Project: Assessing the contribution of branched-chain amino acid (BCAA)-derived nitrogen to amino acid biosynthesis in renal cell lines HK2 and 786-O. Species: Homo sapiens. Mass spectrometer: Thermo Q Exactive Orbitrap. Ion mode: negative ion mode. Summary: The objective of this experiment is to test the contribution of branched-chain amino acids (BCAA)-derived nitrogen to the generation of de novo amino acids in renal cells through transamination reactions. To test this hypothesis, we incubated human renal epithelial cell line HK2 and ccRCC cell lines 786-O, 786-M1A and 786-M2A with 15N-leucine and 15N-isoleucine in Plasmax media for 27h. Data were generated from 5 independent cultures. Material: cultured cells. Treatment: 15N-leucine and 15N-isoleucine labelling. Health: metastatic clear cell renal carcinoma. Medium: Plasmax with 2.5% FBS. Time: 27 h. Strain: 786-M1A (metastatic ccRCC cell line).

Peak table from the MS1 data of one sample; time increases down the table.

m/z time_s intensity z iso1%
610.719 1067 1.7e5 - -
390.849 1067 1.2e5 - -
88.040 1067 1.2e5 - -
280.881 1067 1.2e5 - -
360.826 1067 1.2e5 - -
222.902 1067 1.1e5 - -
452.818 1067 1.1e5 - -
692.663 1067 1.1e5 - -
596.742 1067 9.4e4 - -
162.969 1067 8.2e4 - -
406.822 1067 5.8e4 - -
184.929 1069 7.0e5 - -
320.842 1069 5.7e5 - -
282.887 1069 5.1e5 - -
344.822 1069 3.2e5 - -
161.957 1069 3.1e5 - -
676.690 1069 2.3e5 - -
100.982 1069 2.3e5 - -
200.903 1069 2.2e5 - -
238.858 1069 1.9e5 - -
269.879 1069 1.9e5 - -
119.001 1069 1.9e5 - -
358.798 1069 1.6e5 - -
288.874 1069 1.5e5 - -
466.760 1069 1.2e5 - -
196.905 1069 1.2e5 - -
466.789 1069 1.2e5 - -
534.769 1069 1.2e5 - -
654.707 1069 1.1e5 - -
366.868 1069 1.1e5 - -
572.724 1069 9.4e4 - -
550.742 1069 8.3e4 - -
236.860 1070 7.7e5 - -
94.993 1070 6.8e5 - -
154.915 1070 4.2e5 - -
278.880 1070 3.2e5 - -
216.915 1070 3.0e5 - -
183.934 1070 2.4e5 - -
184.946 1070 2.2e5 - -
410.822 1070 1.6e5 - -
